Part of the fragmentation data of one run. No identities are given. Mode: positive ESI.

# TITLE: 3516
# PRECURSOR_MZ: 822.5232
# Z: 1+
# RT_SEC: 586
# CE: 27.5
|m/e|RA|
|:---|:---|
|86.097|387|
|146.982|999|
|162.956|66|
|164.954|46|
|184.074|149|
|207.040|53|
|549.489|323|
|571.471|687|
|695.463|300|
|754.537|207|

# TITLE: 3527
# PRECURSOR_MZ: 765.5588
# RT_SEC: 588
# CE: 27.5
|m/e|RA|
|:---|:---|
|86.097|252|
|146.982|271|
|184.074|999|
|185.077|119|
|542.492|256|
|543.496|95|
|621.487|153|
|622.489|70|
|624.508|66|
|666.485|111|

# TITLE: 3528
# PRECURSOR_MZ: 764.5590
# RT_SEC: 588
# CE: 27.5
|m/e|RA|
|:---|:---|
|71.086|25|
|81.071|27|
|86.097|109|
|95.086|29|
|146.982|55|
|184.074|999|
|210.070|28|
|542.492|53|
|621.486|34|
|623.505|79|

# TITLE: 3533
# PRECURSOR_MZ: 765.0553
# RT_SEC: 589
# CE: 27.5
|m/e|RA|
|:---|:---|
|57.071|33|
|86.097|212|
|95.086|44|
|146.982|190|
|184.074|999|
|210.070|34|
|542.492|194|
|621.486|137|
|623.504|32|
|666.485|98|

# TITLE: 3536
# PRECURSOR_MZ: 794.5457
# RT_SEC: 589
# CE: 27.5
|m/e|RA|
|:---|:---|
|86.097|336|
|87.100|38|
|146.982|250|
|184.074|609|
|185.077|60|
|542.492|213|
|543.496|999|
|666.484|92|
|667.488|608|
|726.561|139|

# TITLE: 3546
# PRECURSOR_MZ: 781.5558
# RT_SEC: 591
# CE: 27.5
|m/e|RA|
|:---|:---|
|86.097|352|
|87.101|49|
|146.982|999|
|184.074|545|
|185.077|48|
|207.040|62|
|576.508|168|
|597.486|70|
|598.490|376|
|722.482|70|

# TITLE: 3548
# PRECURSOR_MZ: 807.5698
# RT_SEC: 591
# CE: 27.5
|m/e|RA|
|:---|:---|
|86.097|236|
|87.100|32|
|146.982|431|
|184.074|999|
|185.077|113|
|602.522|64|
|622.490|43|
|623.495|65|
|624.500|245|
|748.494|38|

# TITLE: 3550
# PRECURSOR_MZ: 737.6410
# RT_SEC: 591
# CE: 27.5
|m/e|RA|
|:---|:---|
|86.097|57|
|184.074|999|

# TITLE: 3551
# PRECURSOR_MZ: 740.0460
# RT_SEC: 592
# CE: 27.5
|m/e|RA|
|:---|:---|
|86.097|61|
|184.074|999|
|185.077|120|

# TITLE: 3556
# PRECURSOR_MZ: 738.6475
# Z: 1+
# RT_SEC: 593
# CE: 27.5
|m/e|RA|
|:---|:---|
|86.097|52|
|184.074|999|

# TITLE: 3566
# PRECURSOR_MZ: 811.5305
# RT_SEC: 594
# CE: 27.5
|m/e|RA|
|:---|:---|
|86.097|119|
|120.967|181|
|184.074|999|
|185.077|298|
|186.078|186|
|207.999|683|
|543.496|143|
|604.539|97|
|626.521|53|
|667.488|109|

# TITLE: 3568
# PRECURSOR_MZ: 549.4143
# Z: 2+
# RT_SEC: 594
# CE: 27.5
|m/e|RA|
|:---|:---|
|81.071|87|
|89.060|120|
|95.086|80|
|133.086|105|
|155.143|107|
|355.285|427|
|377.267|297|
|383.316|188|
|405.299|158|
|549.414|999|

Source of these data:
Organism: Homo sapiens
MS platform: Thermo Q Exactive Orbitrap
Study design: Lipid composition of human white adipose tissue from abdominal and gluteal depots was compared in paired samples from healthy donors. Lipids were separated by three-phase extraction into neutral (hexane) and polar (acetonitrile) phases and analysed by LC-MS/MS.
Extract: acetonitrile phase (polar lipids)
Material: adipose tissue
Clinical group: healthy
Sample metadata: extraction phase: ACN; sample source: Abdominal WAT
Study: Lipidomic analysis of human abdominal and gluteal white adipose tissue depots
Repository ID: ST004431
